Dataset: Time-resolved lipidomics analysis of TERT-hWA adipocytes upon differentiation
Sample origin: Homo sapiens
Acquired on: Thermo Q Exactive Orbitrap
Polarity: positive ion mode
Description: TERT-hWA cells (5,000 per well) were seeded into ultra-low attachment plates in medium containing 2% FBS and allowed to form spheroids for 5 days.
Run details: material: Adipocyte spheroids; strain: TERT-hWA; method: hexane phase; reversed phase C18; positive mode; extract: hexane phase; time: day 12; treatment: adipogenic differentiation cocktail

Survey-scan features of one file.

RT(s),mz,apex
333,505.8914,3.2e4
333,330.2638,3.0e4
333,557.4458,2.7e4
333,441.7881,2.7e4
335,450.3582,2.4e5
335,871.5620,7.5e4
335,413.2437,7.2e4
335,413.2953,7.0e4
335,549.9187,4.9e4
335,350.8223,4.0e4
335,672.7779,3.6e4
338,331.2234,5.3e4
341,546.3428,1.3e5
341,436.3998,1.2e5
341,276.8788,5.4e4
341,332.8402,5.3e4
341,348.8255,5.3e4
341,334.8373,5.0e4
341,340.3941,4.4e4
341,338.7967,3.1e4
341,375.0667,3.0e4
341,380.2799,2.8e4
341,460.7833,2.7e4
343,444.4050,3.6e5
343,458.4209,3.1e5
343,430.3895,2.3e5
343,568.1921,2.0e5
343,301.2376,1.5e5
343,851.5934,1.4e5
343,424.8977,5.9e4
343,615.4876,5.1e4
343,583.2958,5.1e4
343,304.3003,3.6e4
343,436.8580,3.0e4
346,358.2509,2.5e5
346,550.3900,1.8e5
346,449.3244,5.1e4
346,307.8571,4.3e4
346,508.8574,3.7e4
346,364.3060,3.1e4
346,286.2015,2.4e4
349,562.3664,2.8e5
349,567.3218,1.3e5
349,268.1757,3.6e4
349,253.2161,3.3e4
349,429.8439,2.8e4
351,545.3398,3.5e5
351,298.3107,5.3e4
354,521.1188,1.0e5
354,518.3764,9.4e4
354,522.3116,8.8e4
354,566.1764,8.5e4
354,478.4104,6.7e4
354,427.2827,5.2e4
354,1103.6217,4.2e4
354,1132.6204,3.5e4
354,646.4604,3.1e4
354,271.1155,2.8e4
357,368.2351,3.3e5
357,490.3453,1.2e5
357,420.3688,9.0e4
357,547.4103,5.0e4
357,506.2103,4.4e4
357,371.1014,4.4e4
357,376.3423,3.3e4
357,436.3675,3.0e4
359,478.1786,2.6e5
359,561.4271,1.0e5
359,520.3634,7.9e4
359,672.5043,4.0e4
359,414.8681,3.5e4
359,504.3995,3.1e4
362,955.5707,9.2e4
362,688.5379,5.7e4
362,934.6424,5.6e4
362,568.3251,5.3e4
365,497.2588,2.7e5
365,574.3896,1.2e5
365,693.4917,5.1e4
365,504.3219,3.7e4
365,284.2070,2.4e4
368,560.4234,2.7e5
368,519.3605,1.9e5
368,730.2456,1.8e5
368,546.4078,1.3e5
368,532.3923,1.2e5
368,364.3574,8.8e4
370,983.5657,2.3e5
370,962.6349,1.5e5
370,967.5916,1.1e5
370,990.6677,7.5e4
370,491.3490,3.9e4
370,508.1891,3.8e4
370,346.2227,3.4e4
370,572.8476,2.7e4
370,283.1905,2.5e4
373,482.8562,2.9e4
373,288.2536,2.8e4
373,323.1903,2.5e4
376,476.3523,1.7e5
376,521.2696,4.9e4
376,536.4525,2.6e4
376,283.9731,2.2e4
378,374.0635,2.2e5
378,831.5752,4.5e4
378,482.3246,4.0e4
378,687.4813,3.2e4
378,418.8100,3.0e4
378,381.3193,2.9e4
381,661.4658,2.0e5
381,656.5104,1.7e5
381,684.5409,1.4e5
381,677.4393,4.5e4
381,822.4821,3.2e4
381,682.5257,3.2e4
381,330.2640,3.0e4
381,305.2524,2.6e4
384,368.4254,2.2e5
384,459.2693,2.9e4
384,285.2427,2.3e4
386,324.3263,1.1e5
386,399.3475,3.9e4
386,596.5104,3.7e4
386,484.8012,3.6e4
386,530.4419,2.3e4
389,458.2755,1.3e5
389,443.3044,7.4e4
389,468.8157,6.5e4
389,345.3366,3.5e4
389,256.8507,3.1e4
389,541.4508,2.7e4
389,295.9569,2.6e4
389,552.7893,2.4e4
392,604.4002,3.3e5
392,472.3190,2.8e5
392,590.4336,2.4e5
392,369.2426,1.1e5
392,674.7750,3.3e4
392,316.2486,3.1e4
392,453.2990,2.9e4
392,274.1648,2.4e4
394,632.4312,1.5e5
394,381.2792,1.5e5
394,721.5236,4.3e4
394,476.3737,4.0e4
394,377.3268,2.7e4
394,281.1652,2.2e4
397,634.4476,3.4e5
397,442.3897,8.7e4
397,552.4841,4.7e4
397,431.3165,3.5e4
397,740.7656,3.3e4
397,373.0697,3.1e4
399,404.3317,1.3e5
399,467.4002,6.4e4
399,422.3428,5.4e4
399,406.7853,2.8e4
402,407.3343,2.9e4
405,376.0604,7.6e4
405,357.3840,3.9e4
405,334.2228,3.4e4
405,429.2614,3.0e4
405,283.1906,2.6e4
405,528.7713,2.5e4
407,493.3507,1.0e5
407,508.4578,5.8e4
407,269.1365,3.0e4
407,328.2484,2.7e4
410,471.2879,3.8e5
410,577.4082,1.3e5
410,572.4528,1.3e5
410,600.4864,1.2e5
410,517.3320,7.4e4
410,509.3251,4.4e4
410,593.3822,4.2e4
410,441.7884,3.0e4
410,280.1751,2.9e4
410,283.1757,2.5e4
413,618.4526,2.9e5
413,372.0664,2.3e5
413,516.4268,1.4e5
413,300.8957,1.3e5
413,415.1866,4.2e4
415,573.3948,3.3e5
415,914.4320,3.2e5
415,891.3562,1.9e5
415,886.4007,1.6e5
415,326.3420,1.6e5
415,488.3954,1.5e5
415,464.4314,7.1e4
415,513.3220,4.9e4
415,294.2279,2.6e4
415,399.1782,2.3e4
418,712.5730,3.5e4
418,436.8581,2.8e4
418,338.2543,2.5e4
421,640.1955,1.8e5
421,467.3140,9.8e4
421,689.4972,5.9e4
421,371.1015,4.1e4
421,294.1918,3.7e4
421,400.9033,2.8e4
421,304.2122,2.7e4
423,490.3896,1.3e5
423,580.2286,1.1e5
423,804.2647,1.1e5
423,445.3318,1.1e5
423,448.4004,4.5e4
423,483.2887,3.1e4
423,499.9053,2.7e4
426,687.4155,1.5e5
426,427.8472,6.0e4
426,1187.6809,5.9e4
426,359.8592,4.5e4
426,350.2176,2.7e4
429,367.2271,1.8e5
429,1159.6855,1.4e5
429,1138.7563,1.1e5
429,420.4055,8.8e4
429,360.8509,3.7e4
429,380.2800,3.5e4
429,258.1704,3.3e4
429,429.8440,3.1e4
429,482.8562,3.0e4
431,432.3266,2.1e5
431,564.3674,6.1e4
431,572.8484,4.5e4
431,887.6379,4.0e4
431,284.2224,3.3e4
431,335.2215,3.2e4
431,365.3455,2.8e4
431,319.2845,2.7e4
434,371.8850,3.0e4
434,505.4008,3.0e4
434,552.7895,2.9e4
437,520.4368,3.4e5
437,534.4161,6.0e4
437,901.6528,5.3e4
437,368.8719,4.4e4
437,740.7648,3.4e4
437,631.8093,3.3e4
437,476.9063,3.2e4
437,266.1389,3.1e4
437,536.4535,2.8e4
437,281.1653,2.5e4
439,510.3561,2.6e5
439,859.6065,1.8e5
439,469.2949,8.4e4
439,536.1662,5.3e4
439,910.7139,5.1e4
439,268.1758,4.2e4
439,447.3893,4.1e4
439,747.4815,3.9e4
439,529.3878,3.9e4
439,377.3270,3.3e4
439,742.7628,2.7e4
439,418.8104,2.6e4
442,366.3733,2.1e5
442,694.4600,1.5e5
442,666.4291,1.4e5
442,931.6434,1.3e5
442,492.3679,1.1e5
442,492.4428,1.0e5
442,289.1800,8.9e4
442,402.8249,7.1e4
442,494.8307,6.1e4
442,536.8034,5.9e4
442,349.2376,3.8e4
442,291.8719,3.7e4
442,283.9733,3.3e4
442,294.2642,3.1e4
442,288.2535,2.2e4
445,521.4403,1.3e5
445,420.2903,8.4e4
445,376.3789,7.2e4
445,603.4243,5.0e4
445,504.8604,5.0e4
445,280.1753,3.2e4
445,283.2262,2.9e4
445,316.2486,2.8e4
447,571.3789,3.4e5
447,515.3162,3.1e5
447,525.3006,2.7e5
447,593.3610,2.3e5
447,459.2538,8.8e4
447,469.3645,8.1e4
447,272.9448,4.1e4
447,251.1279,3.3e4
450,393.2876,4.1e4
450,269.1749,3.4e4
450,436.4001,2.5e4
453,472.4372,2.7e5
453,444.4056,1.9e5
453,342.8691,1.6e5
453,427.3795,1.4e5
456,358.8542,8.9e4
456,538.8003,5.6e4
456,283.1905,3.1e4
456,442.3901,2.8e4
456,362.8534,2.8e4
458,534.4524,3.5e5
458,307.1906,1.8e5
458,649.4025,1.7e5
458,340.3578,1.2e5
458,447.3735,9.6e4
458,492.4353,8.6e4
458,493.3710,5.8e4
458,537.3173,5.5e4
458,318.1914,3.9e4
458,300.2538,3.8e4
458,608.4162,3.6e4
458,492.8850,3.6e4
458,304.2123,3.3e4
458,253.2163,3.1e4
458,373.0697,2.8e4
458,432.2811,2.7e4
461,929.6849,2.3e5
461,893.6866,6.4e4
461,408.9188,4.3e4
461,436.8577,3.4e4
464,426.8422,7.5e4
464,311.1471,2.5e4
464,313.1622,2.5e4
466,463.3195,9.9e4
466,605.4401,5.3e4
466,702.5379,2.4e4
469,562.4842,7.5e4
469,670.2424,4.4e4
469,460.7840,2.8e4
469,267.1209,2.3e4
472,496.3802,6.3e4
472,448.4368,5.9e4
472,484.8019,3.1e4
472,943.6997,2.8e4
474,432.3007,2.7e5
474,400.8280,7.0e4
477,513.3012,1.5e5
477,558.3590,9.4e4
477,461.3068,9.3e4
477,535.2830,5.4e4
477,274.1650,3.0e4
480,648.1948,5.9e4
480,287.1546,3.1e4
482,368.8832,1.0e5
482,592.5522,4.1e4
482,557.4459,2.7e4
482,268.1549,2.0e4
485,516.4270,2.8e5
485,694.4609,2.7e5
485,722.4921,2.1e5
485,521.3824,2.0e5
485,544.4583,1.7e5
485,537.3565,7.8e4
485,430.8413,3.0e4
485,406.7852,2.7e4
485,258.9806,2.3e4
488,393.3397,1.2e5
488,260.1942,2.4e4
490,490.3935,2.3e5
490,467.3176,1.9e5
490,714.2149,1.3e5
490,445.3354,5.3e4
490,371.1018,3.0e4
490,256.0625,2.2e4
493,475.3793,1.7e5
493,462.1476,9.4e4
493,483.2920,4.2e4
493,380.2803,3.3e4
493,405.3347,2.9e4
493,303.2898,2.8e4
493,497.8316,2.7e4
493,350.8224,2.7e4
493,414.3129,2.5e4
496,497.3613,1.7e5
496,654.2481,1.3e5
496,513.3370,4.3e4
498,585.3579,6.7e4
498,578.3746,3.6e4
498,362.2170,2.6e4
501,513.3015,1.1e5
501,361.8564,2.5e4
501,381.3417,2.4e4
504,576.4670,3.5e5
504,547.3797,2.1e5
504,569.3638,1.6e5
504,592.4371,1.4e5
504,679.4504,5.5e4
504,696.4763,4.0e4
507,569.3859,1.6e5
507,724.5081,1.0e5
507,564.4304,9.2e4
507,271.0332,7.1e4
507,592.4618,5.9e4
507,701.4317,3.7e4
507,482.2885,3.4e4
507,497.2590,3.2e4
507,400.9035,2.9e4
507,886.7703,2.8e4
507,326.2691,2.2e4
509,255.0591,2.2e5
